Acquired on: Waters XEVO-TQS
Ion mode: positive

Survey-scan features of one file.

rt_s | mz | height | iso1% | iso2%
16 | 110.869 | 2.6e6 | - | -
16 | 162.329 | 2.2e6 | - | -
17 | 194.844 | 3.1e6 | - | -
17 | 149.464 | 2.8e6 | - | -
17 | 159.577 | 2.3e6 | - | -
17 | 75.282 | 2.0e6 | - | -
17 | 173.594 | 1.9e6 | - | -
17 | 174.234 | 1.7e6 | - | -
17 | 239.071 | 1.6e6 | - | -
18 | 216.797 | 3.6e6 | - | -
18 | 195.164 | 3.6e6 | - | -
18 | 194.908 | 3.2e6 | - | -
18 | 194.972 | 2.9e6 | - | -
18 | 190.363 | 2.7e6 | - | -
18 | 150.232 | 2.6e6 | - | -
18 | 217.117 | 2.6e6 | - | -
18 | 217.245 | 2.3e6 | - | -
18 | 216.541 | 2.0e6 | - | -
18 | 161.369 | 2.0e6 | - | -
18 | 173.850 | 2.0e6 | - | -
18 | 138.583 | 1.9e6 | - | -
18 | 114.965 | 1.9e6 | - | -
18 | 124.758 | 1.3e6 | - | -
19 | 301.988 | 3.5e6 | - | -
19 | 110.549 | 2.1e6 | - | -
19 | 191.451 | 1.9e6 | - | -
19 | 227.294 | 1.9e6 | - | -
19 | 226.590 | 1.9e6 | - | -
19 | 193.051 | 1.9e6 | - | -
19 | 173.786 | 1.7e6 | - | -
19 | 183.835 | 1.6e6 | - | -
19 | 142.103 | 1.5e6 | - | -
19 | 138.455 | 1.5e6 | - | -
19 | 274.850 | 1.1e6 | - | -
20 | 137.495 | 2.0e6 | - | -
20 | 274.722 | 1.9e6 | - | -
20 | 226.654 | 1.8e6 | - | -
20 | 160.217 | 1.8e6 | - | -
20 | 120.278 | 1.7e6 | - | -
20 | 99.284 | 1.6e6 | - | -
20 | 146.648 | 1.4e6 | - | -
21 | 150.296 | 2.8e6 | - | -
21 | 142.551 | 2.4e6 | - | -
21 | 256.993 | 2.0e6 | - | -
21 | 161.881 | 1.7e6 | - | -
21 | 183.899 | 1.6e6 | - | -
22 | 142.999 | 2.6e6 | - | -
22 | 257.057 | 2.0e6 | - | -
22 | 131.863 | 1.6e6 | - | -
22 | 217.629 | 1.5e6 | - | -
22 | 61.329 | 1.5e6 | - | -
23 | 226.718 | 2.4e6 | - | -
23 | 256.865 | 2.2e6 | - | -
23 | 178.010 | 2.0e6 | - | -
23 | 217.821 | 1.9e6 | - | -
23 | 203.804 | 1.6e6 | - | -
23 | 218.141 | 1.5e6 | - | -
24 | 138.647 | 2.4e6 | - | -
24 | 118.678 | 2.2e6 | - | -
24 | 121.174 | 1.9e6 | - | -
24 | 131.351 | 1.5e6 | - | -
25 | 191.771 | 3.6e6 | - | -
25 | 111.061 | 2.0e6 | - | -
25 | 119.126 | 1.9e6 | - | -
25 | 150.360 | 1.7e6 | - | -
25 | 149.336 | 1.7e6 | - | -
26 | 159.961 | 3.2e6 | - | -
26 | 133.911 | 2.9e6 | - | -
26 | 138.327 | 1.9e6 | - | -
26 | 118.613 | 1.6e6 | - | -
27 | 135.703 | 2.4e6 | - | -
27 | 133.207 | 1.9e6 | - | -
27 | 135.639 | 1.9e6 | - | -
27 | 133.719 | 1.9e6 | - | -
27 | 218.333 | 1.8e6 | - | -
27 | 177.626 | 1.7e6 | - | -
28 | 142.679 | 2.3e6 | - | -
28 | 138.263 | 2.1e6 | - | -
28 | 146.712 | 2.0e6 | - | -
28 | 173.722 | 1.5e6 | - | -
29 | 174.106 | 2.4e6 | - | -
29 | 132.375 | 2.0e6 | - | -
29 | 260.833 | 1.8e6 | - | -
29 | 239.071 | 1.8e6 | - | -
29 | 139.863 | 1.5e6 | - | -
29 | 131.799 | 1.4e6 | - | -
29 | 134.295 | 1.4e6 | - | -
30 | 238.943 | 2.7e6 | - | -
30 | 279.266 | 2.4e6 | - | -
30 | 216.413 | 2.0e6 | - | -
30 | 261.025 | 1.8e6 | - | -
30 | 74.386 | 1.7e6 | - | -
30 | 138.839 | 1.6e6 | - | -
30 | 191.323 | 1.5e6 | - | -
30 | 178.650 | 1.3e6 | - | -
31 | 174.170 | 1.8e6 | - | -
31 | 258.785 | 1.5e6 | - | -
32 | 163.545 | 2.3e6 | - | -
32 | 203.228 | 1.8e6 | - | -
32 | 146.584 | 1.6e6 | - | -
32 | 133.847 | 1.5e6 | - | -
32 | 173.658 | 1.5e6 | - | -
33 | 256.481 | 2.5e6 | - | -
33 | 122.134 | 2.3e6 | - | -
33 | 194.844 | 2.2e6 | - | -
33 | 139.095 | 2.0e6 | - | -
33 | 183.771 | 1.7e6 | - | -
33 | 146.904 | 1.7e6 | - | -
33 | 146.648 | 1.6e6 | - | -
33 | 179.162 | 1.6e6 | - | -
34 | 146.968 | 2.8e6 | - | -
34 | 110.741 | 2.0e6 | - | -
34 | 184.219 | 1.8e6 | - | -
34 | 131.863 | 1.7e6 | - | -
34 | 125.014 | 1.6e6 | - | -
34 | 99.284 | 1.5e6 | - | -
35 | 175.450 | 2.8e6 | - | -
35 | 161.945 | 2.7e6 | - | -
35 | 226.654 | 2.5e6 | - | -
35 | 121.686 | 2.3e6 | - | -
35 | 138.903 | 2.2e6 | - | -
35 | 147.096 | 2.2e6 | - | -
35 | 146.776 | 2.1e6 | - | -
35 | 119.446 | 2.0e6 | - | -
35 | 162.137 | 1.9e6 | - | -
35 | 257.121 | 1.9e6 | - | -
35 | 202.396 | 1.8e6 | - | -
36 | 110.805 | 2.8e6 | - | -
36 | 159.769 | 2.5e6 | - | -
36 | 150.168 | 2.5e6 | - | -
36 | 120.598 | 2.5e6 | - | -
36 | 75.282 | 2.1e6 | - | -
36 | 219.294 | 2.1e6 | - | -
36 | 184.091 | 2.0e6 | - | -
36 | 131.607 | 1.7e6 | - | -
37 | 161.561 | 2.4e6 | - | -
37 | 111.189 | 2.4e6 | - | -
37 | 138.455 | 1.8e6 | - | -
37 | 160.345 | 1.8e6 | - | -
38 | 256.865 | 2.4e6 | - | -
38 | 192.283 | 2.3e6 | - | -
38 | 111.253 | 2.1e6 | - | -
38 | 173.978 | 2.0e6 | - | -
38 | 279.330 | 1.9e6 | - | -
38 | 120.726 | 1.7e6 | - | -
39 | 121.878 | 2.4e6 | - | -
39 | 140.119 | 2.0e6 | - | -
39 | 175.322 | 1.9e6 | - | -
39 | 177.562 | 1.6e6 | - | -
40 | 139.415 | 1.9e6 | - | -
40 | 195.100 | 1.8e6 | - | -
40 | 219.358 | 1.6e6 | - | -
41 | 139.031 | 2.1e6 | - | -
41 | 146.648 | 1.9e6 | - | -
41 | 226.590 | 1.7e6 | - | -
41 | 118.613 | 1.2e6 | - | -
42 | 143.063 | 3.0e6 | - | -
42 | 194.716 | 2.9e6 | - | -
42 | 256.353 | 2.3e6 | - | -
42 | 218.013 | 1.7e6 | - | -
42 | 139.607 | 1.5e6 | - | -
42 | 133.655 | 1.2e6 | - | -
43 | 226.526 | 2.9e6 | - | -
43 | 216.477 | 2.7e6 | - | -
43 | 179.034 | 2.6e6 | - | -
43 | 174.362 | 2.3e6 | - | -
43 | 164.121 | 2.0e6 | - | -
43 | 184.027 | 1.9e6 | - | -
43 | 191.387 | 1.7e6 | - | -
44 | 159.513 | 3.2e6 | - | -
44 | 121.622 | 2.7e6 | - | -
44 | 121.174 | 2.6e6 | - | -
44 | 122.198 | 2.1e6 | - | -
44 | 194.780 | 2.0e6 | - | -
44 | 115.989 | 1.7e6 | - | -
45 | 177.754 | 2.6e6 | - | -
45 | 159.577 | 2.6e6 | - | -
45 | 161.689 | 2.4e6 | - | -
45 | 160.217 | 2.3e6 | - | -
45 | 192.219 | 1.9e6 | - | -
45 | 173.914 | 1.7e6 | - | -
46 | 138.135 | 2.6e6 | - | -
47 | 139.095 | 1.8e6 | - | -
47 | 110.613 | 1.7e6 | - | -
47 | 119.446 | 1.6e6 | - | -
47 | 163.929 | 1.6e6 | - | -
47 | 124.950 | 1.2e6 | - | -
48 | 118.934 | 2.0e6 | - | -
48 | 146.584 | 1.8e6 | - | -
48 | 179.098 | 1.4e6 | - | -
49 | 119.126 | 2.6e6 | - | -
49 | 118.998 | 2.4e6 | - | -
49 | 75.282 | 2.2e6 | - | -
49 | 133.271 | 2.2e6 | - | -
49 | 274.978 | 1.6e6 | - | -
49 | 192.283 | 1.6e6 | - | -
49 | 134.295 | 1.4e6 | - | -
49 | 143.255 | 1.3e6 | - | -
49 | 150.424 | 1.3e6 | - | -
50 | 138.775 | 2.3e6 | - | -
50 | 120.790 | 2.2e6 | - | -
50 | 161.497 | 2.1e6 | - | -
50 | 177.882 | 2.1e6 | - | -
50 | 122.070 | 2.0e6 | - | -
50 | 193.755 | 1.2e6 | - | -
51 | 121.750 | 2.7e6 | - | -
51 | 110.677 | 2.3e6 | - | -
51 | 163.289 | 2.2e6 | - | -
51 | 195.164 | 2.1e6 | - | -
51 | 121.878 | 2.1e6 | - | -
51 | 162.201 | 1.9e6 | - | -
51 | 121.110 | 1.9e6 | - | -
51 | 176.282 | 1.8e6 | - | -
51 | 175.322 | 1.8e6 | - | -
51 | 129.750 | 1.6e6 | - | -
51 | 124.822 | 1.4e6 | - | -
51 | 130.262 | 1.3e6 | - | -
52 | 118.678 | 2.4e6 | - | -
52 | 138.263 | 2.3e6 | - | -
52 | 149.336 | 1.8e6 | - | -
52 | 110.805 | 1.8e6 | - | -
52 | 163.609 | 1.7e6 | - | -
52 | 146.904 | 1.6e6 | - | -
52 | 217.757 | 1.5e6 | - | -
53 | 137.623 | 3.3e6 | - | -
53 | 139.799 | 3.0e6 | - | -
53 | 138.647 | 2.6e6 | - | -
53 | 180.506 | 2.3e6 | - | -
53 | 146.776 | 1.9e6 | - | -
53 | 139.735 | 1.6e6 | - | -
54 | 177.370 | 2.6e6 | - | -
54 | 138.519 | 2.3e6 | - | -
54 | 133.655 | 1.5e6 | - | -
55 | 120.918 | 2.9e6 | - | -
55 | 283.043 | 2.5e6 | - | -
55 | 110.741 | 2.1e6 | - | -
55 | 146.712 | 2.0e6 | - | -
55 | 184.219 | 1.7e6 | - | -
55 | 131.927 | 1.5e6 | - | -
55 | 194.524 | 1.4e6 | - | -
56 | 139.671 | 3.1e6 | - | -
56 | 139.159 | 2.1e6 | - | -
56 | 139.927 | 2.1e6 | - | -
56 | 98.324 | 2.0e6 | - | -
56 | 150.296 | 1.9e6 | - | -
56 | 173.978 | 1.6e6 | - | -
56 | 121.622 | 1.5e6 | - | -
57 | 174.170 | 2.4e6 | - | -
57 | 161.945 | 2.4e6 | - | -
57 | 177.818 | 1.9e6 | - | -
57 | 282.979 | 1.6e6 | - | -
57 | 172.698 | 1.5e6 | - | -
58 | 218.333 | 2.7e6 | - | -
58 | 161.625 | 2.4e6 | - | -
58 | 181.146 | 2.1e6 | - | -
58 | 256.417 | 2.0e6 | - | -
58 | 180.442 | 1.7e6 | - | -
58 | 180.378 | 1.7e6 | - | -
58 | 129.814 | 1.5e6 | - | -
59 | 162.073 | 2.8e6 | - | -
59 | 217.693 | 2.3e6 | - | -
59 | 139.287 | 2.0e6 | - | -
59 | 129.622 | 1.6e6 | - | -
59 | 194.844 | 1.6e6 | - | -
59 | 216.541 | 1.6e6 | - | -
59 | 130.006 | 1.4e6 | - | -
60 | 122.070 | 3.7e6 | - | -
60 | 119.126 | 2.4e6 | - | -
60 | 147.032 | 2.1e6 | - | -
60 | 146.840 | 2.0e6 | - | -
60 | 129.942 | 1.7e6 | - | -
60 | 282.851 | 1.5e6 | - | -
61 | 159.641 | 2.1e6 | - | -
61 | 173.594 | 2.0e6 | - | -
61 | 118.549 | 1.9e6 | - | -
61 | 144.024 | 1.6e6 | - | -
62 | 256.929 | 2.4e6 | - | -
62 | 165.785 | 2.3e6 | - | -
62 | 166.105 | 2.2e6 | - | -
62 | 165.721 | 2.0e6 | - | -
62 | 159.449 | 1.8e6 | - | -
62 | 161.561 | 1.7e6 | - | -
63 | 138.135 | 3.1e6 | - | -
63 | 161.817 | 2.9e6 | - | -
63 | 143.127 | 2.1e6 | - | -
63 | 142.999 | 2.1e6 | - | -
63 | 183.899 | 2.0e6 | - | -
63 | 142.679 | 2.0e6 | - | -
63 | 150.360 | 1.9e6 | - | -
63 | 139.479 | 1.6e6 | - | -
63 | 117.973 | 1.5e6 | - | -
63 | 139.223 | 1.3e6 | - | -
63 | 139.351 | 1.2e6 | - | -
64 | 165.849 | 3.3e6 | - | -
64 | 118.742 | 2.2e6 | - | -
64 | 110.613 | 1.3e6 | - | -
65 | 256.481 | 2.5e6 | - | -
65 | 175.386 | 2.4e6 | - | -
65 | 181.146 | 1.8e6 | - | -
65 | 172.826 | 1.6e6 | - | -
65 | 131.991 | 1.5e6 | - | -
66 | 175.514 | 3.2e6 | - | -
66 | 173.914 | 2.8e6 | - | -
66 | 256.673 | 2.0e6 | - | -
66 | 183.771 | 1.7e6 | - | -
66 | 189.915 | 1.6e6 | - | -
66 | 138.519 | 1.4e6 | - | -
67 | 142.935 | 3.0e6 | - | -
67 | 142.615 | 2.4e6 | - | -
67 | 227.294 | 2.3e6 | - | -
67 | 149.464 | 1.8e6 | - | -
67 | 195.164 | 1.7e6 | - | -
67 | 180.378 | 1.6e6 | - | -
67 | 173.786 | 1.6e6 | - | -
67 | 75.282 | 1.5e6 | - | -
67 | 120.342 | 1.4e6 | - | -
68 | 203.228 | 1.9e6 | - | -
68 | 219.294 | 1.9e6 | - | -
68 | 139.031 | 1.9e6 | - | -
68 | 130.070 | 1.7e6 | - | -
68 | 179.034 | 1.5e6 | - | -
68 | 299.876 | 1.3e6 | - | -
69 | 120.726 | 3.2e6 | - | -
69 | 138.263 | 2.4e6 | - | -
69 | 191.643 | 2.1e6 | - | -
69 | 120.918 | 1.7e6 | - | -
69 | 178.970 | 1.6e6 | - | -
69 | 217.693 | 1.4e6 | - | -
70 | 160.345 | 2.9e6 | - | -
70 | 120.854 | 2.9e6 | - | -
70 | 111.061 | 2.3e6 | - | -
70 | 256.865 | 2.3e6 | - | -
70 | 132.439 | 2.1e6 | - | -
70 | 177.498 | 1.9e6 | - | -
70 | 124.886 | 1.9e6 | - | -
70 | 184.027 | 1.8e6 | - | -
70 | 274.530 | 1.7e6 | - | -
70 | 203.292 | 1.7e6 | - | -
71 | 191.259 | 2.5e6 | - | -
71 | 142.551 | 2.0e6 | - | -
71 | 183.835 | 1.8e6 | - | -
71 | 195.100 | 1.7e6 | - | -
71 | 139.543 | 1.7e6 | - | -
72 | 180.826 | 2.3e6 | - | -
72 | 120.662 | 2.2e6 | - | -
72 | 161.561 | 2.1e6 | - | -
72 | 120.790 | 1.7e6 | - | -
72 | 142.487 | 1.6e6 | - | -
73 | 175.322 | 2.0e6 | - | -
73 | 118.870 | 2.0e6 | - | -
74 | 216.797 | 2.7e6 | - | -
74 | 162.201 | 2.4e6 | - | -
74 | 178.650 | 2.1e6 | - | -
74 | 177.690 | 1.7e6 | - | -
74 | 130.198 | 1.4e6 | - | -
75 | 121.814 | 2.6e6 | - | -
75 | 159.705 | 2.5e6 | - | -
75 | 162.073 | 2.0e6 | - | -
75 | 173.850 | 2.0e6 | - | -
75 | 138.583 | 1.9e6 | - | -
75 | 173.786 | 1.8e6 | - | -
75 | 178.842 | 1.8e6 | - | -
75 | 178.778 | 1.6e6 | - | -
75 | 98.324 | 1.5e6 | - | -
75 | 118.998 | 1.4e6 | - | -
75 | 139.799 | 1.3e6 | - | -
76 | 150.296 | 2.5e6 | - | -
76 | 159.513 | 2.4e6 | - | -
76 | 256.545 | 2.1e6 | - | -
76 | 173.658 | 2.1e6 | - | -
76 | 161.497 | 1.8e6 | - | -
76 | 131.351 | 1.7e6 | - | -
76 | 163.865 | 1.6e6 | - | -
77 | 159.897 | 3.2e6 | - | -
77 | 192.155 | 2.8e6 | - | -
77 | 184.091 | 2.0e6 | - | -
77 | 117.653 | 1.9e6 | - | -
77 | 138.519 | 1.7e6 | - | -
77 | 118.613 | 1.7e6 | - | -
78 | 161.369 | 2.9e6 | - | -
78 | 226.590 | 2.4e6 | - | -
78 | 202.524 | 2.3e6 | - | -
78 | 191.451 | 2.2e6 | - | -
78 | 120.726 | 2.0e6 | - | -
78 | 194.716 | 1.7e6 | - | -
78 | 173.722 | 1.6e6 | - | -
78 | 216.477 | 1.6e6 | - | -
79 | 176.090 | 2.7e6 | - | -
79 | 122.262 | 2.5e6 | - | -
79 | 173.530 | 2.1e6 | - | -
79 | 161.689 | 2.0e6 | - | -
79 | 179.034 | 1.7e6 | - | -
79 | 110.485 | 1.5e6 | - | -
80 | 184.155 | 2.0e6 | - | -
80 | 192.539 | 1.5e6 | - | -
81 | 109.077 | 3.2e6 | - | -
81 | 118.806 | 3.0e6 | - | -
81 | 191.643 | 2.3e6 | - | -
81 | 160.153 | 2.2e6 | - | -
81 | 216.605 | 2.2e6 | - | -
